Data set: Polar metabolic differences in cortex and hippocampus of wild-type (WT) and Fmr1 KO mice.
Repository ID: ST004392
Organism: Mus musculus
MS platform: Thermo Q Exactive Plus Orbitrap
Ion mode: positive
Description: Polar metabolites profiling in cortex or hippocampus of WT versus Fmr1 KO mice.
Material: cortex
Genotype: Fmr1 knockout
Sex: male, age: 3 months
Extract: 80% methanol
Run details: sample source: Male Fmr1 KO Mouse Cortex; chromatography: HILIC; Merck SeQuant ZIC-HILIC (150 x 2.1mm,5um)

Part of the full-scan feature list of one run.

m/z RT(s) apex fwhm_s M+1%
105.111 4 8.5e5 6 -
144.982 9 1.0e7 6 4
103.956 9 1.1e6 6 -
123.055 23 2.1e6 50 -
171.113 23 1.7e6 7 -
144.982 25 7.6e6 12 5
157.079 25 1.8e6 20 7
103.956 25 8.8e5 10 -
104.107 35 5.2e6 7 5
168.069 35 8.0e5 6 -
144.982 42 1.0e7 6 4
158.096 42 8.0e6 47 -
88.076 42 4.0e6 34 -
157.079 42 2.7e6 16 -
104.107 42 2.7e6 6 -
215.154 42 2.6e6 16 16
171.113 42 1.6e6 7 -
185.111 42 1.2e6 16 -
136.062 42 1.1e6 32 -
103.956 42 1.1e6 6 -
278.038 42 7.3e5 6 -
74.097 44 5.8e6 6 -
98.985 44 1.3e6 86 -
88.076 45 3.5e6 10 -
118.086 47 6.8e6 47 -
86.097 47 2.5e6 6 5
155.154 48 2.9e6 29 -
113.108 48 9.7e5 23 -
171.113 51 1.5e6 15 -
104.107 58 2.0e6 6 -
123.055 60 2.0e6 17 -
144.982 63 1.2e7 4 5
157.079 63 1.6e6 28 6
103.956 63 1.1e6 6 -
113.108 63 9.5e5 10 -
74.097 64 5.6e6 15 -
171.113 64 1.5e6 19 -
104.107 67 2.4e6 16 -
149.023 67 1.5e6 35 -
88.076 72 3.6e6 26 -
113.108 72 9.7e5 9 -
74.097 79 4.8e6 7 -
113.108 79 9.6e5 17 -
130.159 80 9.4e6 44 9
836.543 85 5.5e6 10 53
627.534 85 2.4e6 12 46
171.149 86 4.7e6 52 -
84.509 86 1.1e6 7 -
748.527 86 1.0e6 17 49
764.521 86 7.8e5 16 57
806.569 88 3.8e6 10 52
663.453 88 1.9e6 10 41
662.571 88 7.9e5 19 36
782.569 89 6.2e6 12 47
732.554 89 3.7e6 13 45
808.584 89 2.2e6 12 46
758.569 89 1.7e6 13 46
792.553 89 1.6e6 20 51
834.599 89 1.4e6 13 52
729.588 89 9.5e5 13 39
760.584 90 2.6e7 17 45
734.569 90 1.9e7 22 45
810.600 90 4.5e6 13 53
788.615 90 2.7e6 35 50
706.538 90 2.2e6 13 46
786.600 90 2.1e6 14 50
184.073 90 1.5e6 29 6
84.509 90 1.4e6 13 -
81.618 90 1.0e6 22 -
731.606 92 3.5e6 33 48
393.286 93 3.4e6 26 23
376.259 93 2.7e6 26 21
768.553 93 1.7e6 22 47
776.557 95 7.3e5 23 -
566.551 96 9.6e5 14 41
369.351 96 8.7e5 11 27
657.234 98 1.5e7 13 29
73.026 98 8.4e5 11 -
366.139 99 2.8e6 22 14
919.492 99 2.5e6 19 92
548.540 99 2.2e6 9 42
215.154 99 1.3e6 7 -
144.982 102 3.5e6 7 -
146.980 102 1.5e6 7 -
263.200 102 7.4e5 11 18
258.243 103 2.9e6 24 15
361.273 103 8.0e5 22 23
524.371 106 9.8e5 33 32
370.258 108 3.6e6 13 21
317.211 108 2.2e6 13 20
155.154 108 2.1e6 9 -
158.096 108 1.9e6 7 -
215.154 108 1.5e6 9 -
522.355 108 1.1e6 29 30
299.200 108 8.1e5 13 -
335.221 109 2.4e6 14 24
104.107 109 1.1e6 10 -
496.339 111 7.6e6 24 26
163.112 112 1.2e6 14 -
290.269 113 2.8e6 16 16
261.126 113 1.7e6 9 13
204.105 113 1.2e6 9 9
226.180 119 3.2e6 9 14
244.190 119 1.1e6 9 13
530.529 119 8.2e5 7 38
548.540 121 1.2e6 10 39
353.232 121 7.5e5 9 24
274.092 122 5.6e6 10 11
292.102 122 2.4e6 10 14
239.139 124 2.2e6 9 13
239.148 124 1.1e6 7 -
948.329 124 8.9e5 12 42
260.185 129 8.0e5 28 13
195.123 131 5.4e6 20 9
171.113 132 2.5e6 19 -
144.982 134 7.5e6 6 -
146.980 134 3.4e6 6 -
158.096 134 1.4e6 17 -
103.956 134 1.0e6 6 -
171.149 142 5.2e6 13 -
104.107 142 2.4e6 6 -
104.071 142 1.4e6 67 5
114.092 142 1.4e6 25 9
86.097 142 1.1e6 6 -
185.111 142 7.6e5 20 -
144.982 144 4.3e6 7 -
146.980 144 2.0e6 7 -
213.098 145 1.1e6 48 -
113.108 145 1.1e6 22 -
151.096 150 1.5e6 15 -
171.149 151 4.7e6 10 -
144.982 157 7.9e6 6 5
103.956 157 9.6e5 6 -
123.055 161 3.5e7 4 3
104.107 163 2.3e6 6 5
530.529 163 1.5e6 9 40
264.268 163 8.3e5 6 21
548.540 163 8.2e5 7 48
127.050 164 1.4e6 33 7
298.097 164 1.0e6 29 -
155.154 166 2.9e6 10 10
215.154 166 1.8e6 9 15
113.108 166 1.2e6 20 -
74.097 167 5.3e6 54 -
158.096 167 3.2e6 7 12
171.149 169 6.4e6 16 -
144.982 169 5.6e6 6 -
88.076 169 3.1e6 49 -
146.980 169 2.6e6 6 -
279.093 169 8.6e5 7 -
123.050 171 1.9e6 29 -
123.055 174 3.6e8 12 -
144.982 174 3.9e6 4 -
114.066 177 2.0e6 7 -
123.052 179 3.0e6 17 -
123.055 181 5.0e8 14 0
124.059 181 3.3e7 23 3
80.050 183 3.6e6 6 9
124.052 184 3.6e6 6 8
113.108 184 1.2e6 19 -
123.063 184 1.1e6 20 14
123.041 184 1.1e6 9 -
136.039 184 7.9e5 24 -
96.045 186 7.7e5 26 -
144.982 187 1.3e7 6 -
158.096 187 9.0e6 6 -
146.980 187 5.9e6 6 -
155.154 187 5.9e6 6 9
114.066 187 4.7e6 30 -
157.079 187 3.6e6 6 6
215.154 187 3.1e6 6 15
246.170 187 2.8e6 53 13
111.092 187 2.7e6 6 -
130.159 187 1.8e6 113 -
185.111 187 1.6e6 6 -
103.956 187 1.1e6 9 -
136.062 187 1.1e6 6 -
172.112 187 1.1e6 10 -
530.529 187 1.0e6 7 44
279.093 187 7.9e5 6 17
153.066 189 2.4e6 27 10
250.093 194 2.8e6 20 11
144.982 197 2.1e7 6 4
171.149 197 8.1e6 40 10
74.097 197 7.4e6 9 -
158.096 197 4.0e6 6 12
88.076 197 3.9e6 49 -
199.180 197 2.5e6 48 -
104.107 197 2.4e6 6 -
103.956 197 1.9e6 6 -
215.154 197 1.8e6 6 14
86.097 197 1.1e6 6 -
105.954 197 8.6e5 10 -
168.069 197 8.0e5 6 -
224.914 197 7.4e5 9 -
149.023 203 1.3e6 118 -
144.982 205 6.1e6 6 -
155.154 205 2.9e6 6 11
146.980 205 2.8e6 6 -
104.071 206 1.2e6 29 -
144.982 212 4.3e6 6 -
146.980 212 2.1e6 6 -
158.096 213 4.5e6 4 12
171.149 222 6.3e6 14 -
158.096 222 5.2e6 6 10
215.154 222 2.3e6 6 19
111.092 222 1.3e6 14 -
113.108 226 1.4e6 9 -
232.154 229 1.2e7 49 12
74.097 229 7.8e6 6 -
114.066 229 3.6e6 35 -
88.076 229 3.2e6 13 -
155.154 229 2.7e6 6 13
215.154 229 2.0e6 6 14
271.074 229 1.9e6 38 -
168.065 229 1.5e6 20 9
104.107 229 1.5e6 6 -
86.097 229 1.1e6 6 -
185.111 229 1.1e6 6 -
150.055 231 1.7e6 10 11
178.123 236 8.9e6 55 -
155.154 241 2.3e6 6 -
215.154 241 1.8e6 6 -
144.982 241 1.5e6 6 -
372.077 242 8.3e5 49 -
104.107 245 1.1e6 10 -
268.089 246 2.8e6 33 10
119.035 246 9.1e5 30 -
294.100 248 9.5e5 37 11
268.104 249 3.8e8 34 11
269.101 249 4.9e6 36 -
272.096 249 1.7e6 24 31
88.076 251 3.3e6 73 -
123.055 251 2.7e6 9 -
479.191 251 2.3e6 40 -
178.123 252 1.2e7 43 14
146.980 252 5.0e6 6 -
74.097 252 4.5e6 50 -
157.079 252 2.0e6 11 -
268.123 252 1.2e6 27 11
194.084 252 1.0e6 6 -
185.111 252 9.5e5 19 -
268.116 254 2.6e6 30 11
113.108 254 1.7e6 22 -
88.022 258 7.4e5 27 -
134.027 259 1.2e6 13 -
144.982 259 1.0e6 6 -
113.108 261 1.7e6 19 -
162.112 262 1.7e6 32 9
191.048 264 1.7e6 22 7
134.027 264 1.7e6 14 6
139.050 264 1.0e6 10 8
123.055 265 5.1e6 26 -
120.081 265 1.8e6 7 -
137.059 265 1.1e6 40 -
114.066 267 1.7e7 9 -
171.149 267 4.4e6 13 -
141.066 267 1.2e6 7 -
136.062 268 5.7e7 42 6
88.022 268 1.1e6 20 -
144.982 268 9.0e5 7 -
137.046 268 7.6e5 9 -
221.121 271 3.8e6 40 -
115.070 271 1.3e6 9 -
184.097 271 7.8e5 40 -
219.142 272 2.0e6 39 -
157.079 275 1.9e6 20 -
185.111 275 8.9e5 19 -
220.118 278 3.9e7 42 -
202.107 278 1.9e6 36 10
242.100 278 1.7e6 27 -
218.139 279 1.8e7 39 -
158.096 279 7.9e6 6 13
171.149 279 5.4e6 33 -
215.154 279 1.7e6 10 -
155.154 279 1.7e6 6 -
166.072 279 1.4e6 23 7
121.084 279 1.0e6 10 -
104.107 279 1.0e6 10 -
172.112 279 8.4e5 6 -
114.066 281 4.9e7 23 4
95.061 281 8.4e5 16 -
144.982 284 2.3e6 6 -
146.980 284 1.0e6 6 -
171.076 287 8.4e5 37 -
241.154 290 7.9e6 39 14
123.055 290 4.0e6 39 -
144.982 291 1.0e6 6 -
120.081 292 4.0e7 17 9
166.086 292 3.8e7 17 10
212.095 292 2.0e7 121 8
158.118 292 1.6e6 26 8
118.065 292 1.1e6 13 9
103.055 294 3.3e6 17 9
229.154 294 2.4e6 33 11
112.051 294 1.4e6 7 -
250.051 294 9.7e5 27 8
234.077 295 2.7e6 24 7
102.055 295 1.2e6 7 -
171.113 298 2.1e6 83 -
95.061 298 1.5e6 17 -
141.066 300 5.8e6 35 7
113.035 300 5.1e6 19 5
74.097 300 2.6e6 7 -
98.985 300 1.0e6 7 -
302.125 300 9.7e5 12 20
102.092 301 2.7e6 12 -
138.043 301 1.6e6 7 -
104.071 301 1.4e6 59 -
180.032 303 2.5e6 22 8
102.055 303 2.0e6 7 -
95.061 303 1.6e6 7 6
86.097 304 1.5e6 9 -
158.081 304 8.3e5 35 -
138.043 307 2.9e6 6 -
137.039 307 7.7e5 20 -
98.984 308 1.0e6 9 -
171.149 310 4.1e6 13 -
74.097 310 3.8e6 11 -
112.051 311 5.3e6 17 5
88.076 311 3.2e6 30 7
102.055 311 2.9e6 9 -
182.104 311 2.0e6 19 -
137.046 314 2.3e8 20 6
138.043 314 3.5e6 13 5
175.002 314 1.9e6 24 7
148.097 315 5.1e7 24 0
102.092 315 5.1e6 19 6
262.165 315 3.9e6 30 14
149.100 315 3.4e6 24 3
102.055 315 3.2e6 9 6
295.066 315 2.3e6 20 15
113.108 315 2.1e6 16 -
159.028 317 1.0e7 20 6
137.041 317 1.1e6 9 -
268.140 317 9.9e5 20 -
144.102 320 4.3e6 14 9
112.051 320 4.3e6 7 -
132.102 321 1.2e7 38 7
86.097 321 6.1e6 13 -
114.066 324 2.2e6 6 -
204.131 325 1.3e6 33 -
85.029 328 1.9e6 16 -
427.108 330 1.3e6 13 15
85.029 332 2.0e6 10 -
204.123 334 2.2e8 30 10
204.119 337 4.9e6 10 16
171.149 337 4.0e6 47 -
158.096 337 1.9e6 6 13
204.113 337 1.7e6 30 -
144.982 337 1.1e6 10 -
145.049 337 8.8e5 10 12
215.154 337 7.5e5 18 -
162.076 338 3.9e6 26 6
559.150 342 8.3e6 29 -
575.124 342 1.0e6 30 -
198.087 342 9.2e5 21 12
86.097 344 7.0e6 19 6
133.032 344 3.8e6 7 -
138.043 344 3.8e6 7 -
219.097 345 2.1e6 16 12
537.168 347 5.0e6 19 25
157.079 347 1.4e6 6 -
104.107 347 8.6e5 6 -
137.046 348 2.6e8 21 6
118.086 348 9.2e7 23 0
269.088 348 2.7e7 21 12
248.149 348 3.8e6 24 13
110.035 348 1.0e6 16 -
119.035 348 9.3e5 17 -
119.090 350 5.1e6 21 8
560.154 350 2.0e6 29 21
150.058 351 1.9e7 17 6
212.095 351 1.6e7 131 -
141.066 351 1.4e6 20 11
314.145 351 7.8e5 26 21
133.032 352 7.1e6 14 5
307.044 354 4.5e6 36 12
104.053 354 2.3e6 17 -
157.079 354 1.8e6 6 -
185.111 354 7.9e5 6 -
84.045 355 1.8e6 21 -
213.098 355 1.3e6 131 -
214.091 355 7.4e5 131 -
291.070 357 6.8e6 37 11
473.177 357 1.3e6 17 24
188.071 358 1.1e7 19 11
205.097 358 5.9e6 19 -
112.051 360 8.6e6 6 -
130.050 360 6.9e6 30 -
211.069 361 1.0e6 17 -
189.087 362 9.9e6 23 8
201.087 362 2.5e6 20 9
172.060 362 2.4e6 24 9
512.173 362 2.2e6 16 20
84.045 362 2.1e6 13 5
138.055 364 3.1e7 19 8
245.161 364 1.6e6 24 10
130.159 364 1.1e6 59 -
171.149 365 3.9e6 13 -
